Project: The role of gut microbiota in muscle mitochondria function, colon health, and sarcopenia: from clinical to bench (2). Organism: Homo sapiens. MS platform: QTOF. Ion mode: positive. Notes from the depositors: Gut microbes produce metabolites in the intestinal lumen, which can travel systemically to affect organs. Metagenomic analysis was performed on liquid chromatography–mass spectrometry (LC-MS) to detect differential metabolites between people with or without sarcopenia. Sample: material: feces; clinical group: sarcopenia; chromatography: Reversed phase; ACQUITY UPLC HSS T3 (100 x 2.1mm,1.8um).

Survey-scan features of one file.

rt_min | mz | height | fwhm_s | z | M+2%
9.74 | 341.283 | 5.1e2 | 3 | - | -
9.74 | 533.378 | 4.2e2 | 5 | - | -
9.74 | 549.375 | 4.0e2 | 7 | - | -
9.74 | 631.452 | 3.1e2 | 4 | - | -
9.75 | 557.380 | 9.6e2 | 6 | - | -
9.75 | 521.193 | 5.9e2 | 3 | - | -
9.75 | 597.447 | 5.5e2 | 5 | - | -
9.75 | 532.337 | 4.4e2 | 2 | - | -
9.76 | 495.343 | 1.2e3 | 6 | - | -
9.76 | 529.349 | 1.0e3 | 6 | - | -
9.77 | 487.340 | 3.8e2 | 6 | - | -
9.77 | 595.348 | 3.6e2 | 34 | - | -
9.77 | 629.436 | 3.2e2 | 4 | - | -
9.77 | 555.364 | 3.2e2 | 5 | - | -
9.77 | 527.332 | 2.9e2 | 5 | - | -
9.78 | 335.258 | 9.6e2 | 3 | - | -
9.78 | 711.515 | 3.1e2 | 4 | - | -
9.78 | 158.964 | 2.6e2 | 8 | - | -
9.79 | 428.370 | 4.8e2 | 12 | - | -
9.79 | 163.133 | 4.2e2 | 4 | - | -
9.79 | 431.315 | 2.7e2 | 3 | - | -
9.79 | 507.364 | 2.3e2 | 4 | - | -
9.79 | 592.324 | 8.4e2 | 3 | 1 | -
9.80 | 80.948 | 3.7e2 | 7 | - | -
9.80 | 473.287 | 3.2e2 | 2 | - | -
9.80 | 441.334 | 3.1e2 | 14 | - | -
9.81 | 364.332 | 7.8e2 | 7 | - | -
9.82 | 319.225 | 5.4e2 | 18 | - | -
9.82 | 411.361 | 4.1e2 | 2 | - | -
9.82 | 445.330 | 3.3e2 | 6 | - | -
9.83 | 349.274 | 1.3e3 | 7 | - | -
9.83 | 401.305 | 3.1e2 | 2 | - | -
9.83 | 429.374 | 3.0e2 | 4 | - | -
9.84 | 639.387 | 3.8e2 | 2 | - | -
9.84 | 441.298 | 3.3e2 | 3 | - | -
9.84 | 265.252 | 4.3e2 | 2 | - | -
9.84 | 483.308 | 3.2e2 | 8 | - | -
9.85 | 345.237 | 1.2e3 | 5 | - | -
9.85 | 361.272 | 8.6e2 | 4 | - | -
9.85 | 379.284 | 5.3e2 | 6 | - | -
9.85 | 459.346 | 3.7e2 | 18 | - | -
9.85 | 293.247 | 3.7e2 | 3 | - | -
9.85 | 645.500 | 3.5e2 | 3 | - | -
9.86 | 369.347 | 4.2e2 | 3 | - | -
9.87 | 339.289 | 1.0e3 | 3 | - | -
9.87 | 397.295 | 7.2e2 | 6 | - | -
9.87 | 321.278 | 5.6e2 | 4 | - | -
9.87 | 553.280 | 5.3e2 | 2 | - | -
9.87 | 301.253 | 5.3e2 | 8 | - | -
9.87 | 491.372 | 4.1e2 | 29 | - | -
9.87 | 391.330 | 3.9e2 | 4 | - | -
9.87 | 295.227 | 3.2e2 | 7 | - | -
9.88 | 435.253 | 4.4e2 | 8 | - | -
9.89 | 427.357 | 6.5e2 | 11 | - | -
9.89 | 305.245 | 3.1e2 | 3 | - | -
9.89 | 461.287 | 6.2e2 | 6 | - | -
9.91 | 531.364 | 1.5e3 | 5 | 1 | -
9.91 | 482.405 | 3.0e2 | 19 | - | -
9.91 | 573.375 | 2.4e2 | 2 | - | -
9.92 | 457.292 | 1.2e3 | 3 | 1 | -
9.92 | 595.395 | 8.1e2 | 2 | - | -
9.92 | 251.236 | 4.8e2 | 2 | - | -
9.92 | 95.085 | 4.8e2 | 7 | - | -
9.92 | 81.070 | 4.5e2 | 12 | - | -
9.92 | 233.226 | 4.3e2 | 3 | - | -
9.92 | 417.300 | 4.3e2 | 5 | - | -
9.93 | 324.290 | 1.2e3 | 4 | - | -
9.94 | 423.307 | 3.8e2 | 7 | - | -
9.95 | 732.545 | 2.8e2 | 4 | - | -
9.98 | 553.279 | 1.2e3 | 3 | - | -
9.98 | 205.143 | 6.7e2 | 31 | - | -
9.98 | 163.133 | 4.7e2 | 11 | - | -
9.98 | 80.948 | 3.9e2 | 6 | - | -
9.99 | 445.367 | 7.9e2 | 17 | 1 | -
9.99 | 427.244 | 5.8e2 | 5 | - | -
9.99 | 688.519 | 5.6e2 | 7 | - | -
9.99 | 463.341 | 2.9e2 | 3 | - | -
9.99 | 305.245 | 5.2e2 | 7 | - | -
9.99 | 229.140 | 2.6e2 | 5 | - | -
10.00 | 87.044 | 1.4e3 | 9 | - | -
10.00 | 104.993 | 4.8e2 | 16 | - | -
10.03 | 644.493 | 9.6e2 | 7 | 1 | -
10.03 | 344.315 | 8.5e2 | 3 | - | -
10.03 | 369.347 | 6.9e2 | 2 | - | -
10.03 | 391.330 | 4.2e2 | 3 | - | -
10.03 | 158.964 | 3.8e2 | 28 | - | -
10.03 | 605.424 | 3.7e2 | 6 | - | -
10.05 | 297.279 | 6.6e2 | 3 | - | -
10.05 | 81.070 | 3.4e2 | 2 | - | -
10.06 | 600.467 | 1.5e3 | 6 | 1 | -
10.06 | 560.399 | 3.4e2 | 5 | - | -
10.07 | 457.331 | 5.4e2 | 4 | - | -
10.07 | 323.294 | 3.6e2 | 3 | - | -
10.07 | 532.368 | 3.3e2 | 10 | - | -
10.07 | 399.324 | 3.3e2 | 5 | - | -
10.07 | 509.383 | 2.9e2 | 4 | - | -
10.08 | 281.247 | 9.2e2 | 4 | - | -
10.08 | 452.373 | 6.9e2 | 4 | - | -
10.08 | 343.222 | 5.8e2 | 5 | - | -
10.08 | 363.287 | 4.4e2 | 2 | - | -
